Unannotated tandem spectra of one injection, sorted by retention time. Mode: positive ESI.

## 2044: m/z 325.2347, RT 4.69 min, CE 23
	228.9617 | 0.062
	257.1845 | 0.044
	322.8393 | 0.051
	325.2343 | 1.000

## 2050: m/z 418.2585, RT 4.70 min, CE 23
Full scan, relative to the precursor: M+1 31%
	61.9043 | 0.880
	61.9206 | 0.949
	123.8330 | 0.859
	137.9507 | 0.824
	157.8030 | 0.951
	173.9577 | 1.000
	184.1597 | 0.812
	227.8716 | 0.936

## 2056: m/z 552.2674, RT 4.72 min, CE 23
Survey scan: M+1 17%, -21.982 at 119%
	104.1113 | 0.015
	164.0080 | 0.098
	184.0731 | 0.166
	185.0762 | 0.045
	186.0770 | 0.026
	228.9653 | 0.023
	264.2552 | 0.017
	389.3036 | 0.026
	411.2849 | 0.034
	441.2357 | 0.095
	484.2777 | 0.031
	506.2601 | 0.119
	509.2247 | 0.039
	509.2653 | 0.174
	536.1830 | 0.017
	552.2643 | 1.000

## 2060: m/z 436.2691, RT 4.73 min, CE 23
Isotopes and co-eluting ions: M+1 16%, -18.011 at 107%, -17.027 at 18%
	60.5810 | 0.687
	73.7243 | 1.000
	87.8003 | 0.747
	94.2163 | 0.845
	107.9301 | 0.850
	158.7227 | 0.697
	163.6423 | 0.640
	228.9619 | 0.971
	307.5882 | 0.765

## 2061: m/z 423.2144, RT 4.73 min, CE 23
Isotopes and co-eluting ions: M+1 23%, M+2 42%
	140.9728 | 0.022
	170.9829 | 0.027
	196.1857 | 0.021
	228.9606 | 0.036
	423.2139 | 1.000

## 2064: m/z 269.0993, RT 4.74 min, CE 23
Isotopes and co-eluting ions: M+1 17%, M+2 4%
	269.0991 | 1.000

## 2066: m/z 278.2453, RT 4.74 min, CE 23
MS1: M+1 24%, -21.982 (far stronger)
	228.9645 | 0.334
	238.2605 | 0.113
	278.2462 | 1.000

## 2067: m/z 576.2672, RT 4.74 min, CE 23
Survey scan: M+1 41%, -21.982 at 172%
	98.1044 | 0.023
	133.1157 | 0.025
	150.1247 | 0.025
	164.0084 | 0.029
	167.9787 | 0.025
	184.0731 | 0.103
	185.0769 | 0.042
	227.8790 | 0.026
	228.9596 | 0.033
	228.9718 | 0.027
	250.2102 | 0.024
	259.8882 | 0.025
	435.2523 | 0.028
	465.2363 | 0.046
	508.2790 | 0.036
	530.2622 | 0.105
	533.2661 | 0.033
	576.2662 | 1.000

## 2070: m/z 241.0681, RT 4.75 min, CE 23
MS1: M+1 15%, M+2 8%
	64.9950 | 0.116
	65.0272 | 0.107
	68.0198 | 0.140
	80.8812 | 0.109
	112.9422 | 0.116
	125.0383 | 0.105
	128.8615 | 0.116
	130.1359 | 0.117
	227.0224 | 0.126
	228.9613 | 0.260
	241.0683 | 1.000

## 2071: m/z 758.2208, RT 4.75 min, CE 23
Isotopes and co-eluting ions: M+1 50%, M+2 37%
	149.0450 | 0.074
	184.0737 | 0.086
	221.0848 | 0.118
	228.9623 | 0.081
	239.0954 | 0.135
	250.1756 | 0.052
	278.1486 | 0.052
	281.0511 | 0.463
	299.0617 | 1.000
	338.7394 | 0.058
	341.0189 | 0.198
	355.0700 | 0.486
	359.0284 | 0.410
	369.1227 | 0.084
	415.0367 | 0.382
	429.0887 | 0.609
	503.1065 | 0.493
	758.2219 | 0.088

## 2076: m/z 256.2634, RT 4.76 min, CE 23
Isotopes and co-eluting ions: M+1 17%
	256.2631 | 1.000

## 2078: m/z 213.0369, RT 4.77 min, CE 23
	49.0150 | 0.942
	63.0091 | 1.000

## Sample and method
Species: Homo sapiens
Instrument: Thermo Orbitrap Exploris 240
Sample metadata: strain: HFF-hTERT fibroblasts; treatment: mock infection; time: 48 hours post infection; material: cultured fibroblast cells; sample source: Primary human fibroblast cells (HFF)
Study: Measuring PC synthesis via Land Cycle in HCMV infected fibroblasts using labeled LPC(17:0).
